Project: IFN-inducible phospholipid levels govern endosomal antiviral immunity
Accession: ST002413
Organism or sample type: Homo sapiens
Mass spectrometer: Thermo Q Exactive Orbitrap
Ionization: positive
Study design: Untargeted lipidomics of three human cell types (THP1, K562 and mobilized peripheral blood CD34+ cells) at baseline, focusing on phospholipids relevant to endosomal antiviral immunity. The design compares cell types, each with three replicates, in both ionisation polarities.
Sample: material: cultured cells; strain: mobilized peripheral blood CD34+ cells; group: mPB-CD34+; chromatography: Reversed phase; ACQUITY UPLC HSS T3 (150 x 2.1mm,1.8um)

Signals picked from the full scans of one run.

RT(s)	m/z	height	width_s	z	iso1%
448	155.148	2.8e4	34	-	-
448	169.165	1.6e4	18	-	-
448	374.363	7.8e3	5	-	-
448	223.229	7.3e3	15	-	-
448	232.145	6.9e3	20	-	-
450	637.468	4.2e4	5	2	87
450	465.319	1.3e4	7	-	-
450	303.289	9.9e3	4	-	-
450	141.185	6.7e3	9	-	-
450	460.364	2.3e4	14	-	-
450	425.326	1.3e4	9	-	-
450	501.391	1.0e4	7	-	-
451	235.250	2.1e4	60	-	-
451	471.366	2.0e4	4	-	-
451	656.530	1.7e4	5	-	-
451	507.437	1.4e4	4	-	-
451	127.128	1.3e4	31	-	-
451	183.194	6.8e3	18	-	-
452	615.455	6.0e4	5	2	62
452	466.410	4.7e4	5	1	28
452	193.191	1.9e4	180	-	-
452	413.362	1.4e4	5	-	-
452	716.528	9.9e3	4	-	-
452	169.177	9.3e3	16	-	-
452	185.173	6.8e3	27	-	-
452	155.175	6.8e3	14	-	-
452	225.185	6.0e3	7	-	-
452	286.249	5.8e3	14	-	-
453	393.298	2.2e4	7	-	-
453	282.254	1.4e4	185	-	-
453	132.096	1.2e4	43	-	-
453	644.932	1.0e4	23	-	-
453	372.319	1.0e4	36	-	-
453	265.276	7.4e3	8	-	-
454	155.149	2.2e4	10	-	-
454	466.911	7.9e3	11	-	-
454	167.034	7.6e3	8	-	-
454	600.467	7.2e3	20	-	-
454	136.087	6.8e3	13	-	-
454	166.123	6.2e3	9	-	-
455	593.442	4.6e4	4	2	66
455	308.295	1.8e4	6	-	-
455	223.229	8.9e3	18	-	-
455	186.080	7.0e3	27	-	-
455	225.233	6.7e3	10	-	-
455	473.431	6.2e4	5	1	34
455	424.282	4.3e4	5	1	32
455	250.178	4.2e4	5	-	-
455	226.180	4.0e4	7	-	-
455	209.154	3.3e4	6	-	-
455	271.227	3.2e4	6	-	-
455	487.447	3.1e4	5	-	-
455	270.243	2.9e4	6	-	-
455	175.148	2.1e4	6	-	-
455	227.212	2.0e4	6	-	-
455	193.159	2.0e4	5	-	-
455	173.133	1.9e4	5	-	-
455	266.173	1.9e4	5	-	-
455	210.185	1.4e4	4	-	-
455	267.232	1.2e4	315	-	-
455	344.984	7.8e3	25	-	-
455	192.138	7.8e3	39	-	-
455	206.992	7.2e3	14	-	-
457	612.505	2.4e4	4	-	-
457	270.206	9.4e3	67	-	-
457	229.180	9.2e3	6	-	-
457	208.170	8.9e3	4	-	-
457	658.509	7.4e3	8	-	-
457	500.377	6.1e3	4	-	-
457	400.379	4.5e4	14	1	31
457	571.429	4.3e4	5	2	73
457	235.228	1.9e4	9	-	-
457	249.243	1.2e4	27	-	-
457	283.175	6.9e3	22	-	-
459	127.127	1.9e4	34	-	-
459	405.357	1.0e4	4	-	-
459	132.155	8.5e3	59	-	-
459	221.233	7.2e3	7	-	-
459	203.034	7.1e3	20	-	-
459	422.384	2.6e4	4	-	-
459	463.410	2.4e4	4	-	-
459	427.339	1.1e4	4	-	-
459	156.102	6.4e3	5	-	-
459	216.160	5.8e3	9	-	-
460	742.568	1.4e4	4	-	-
460	182.165	7.2e3	9	-	-
461	549.416	4.9e4	4	2	50
461	132.134	3.1e4	29	-	-
461	1080.797	1.9e4	4	-	-
461	158.118	7.5e3	55	-	-
461	260.081	6.9e3	11	-	-
462	132.084	1.4e4	264	-	-
462	169.177	9.8e3	9	-	-
463	568.478	2.1e4	5	-	-
463	421.306	8.5e3	8	-	-
463	237.137	7.4e3	9	-	-
463	144.102	6.9e3	9	-	-
464	527.403	3.3e4	5	2	63
464	1036.772	2.1e4	4	-	-
464	385.235	1.4e4	13	-	-
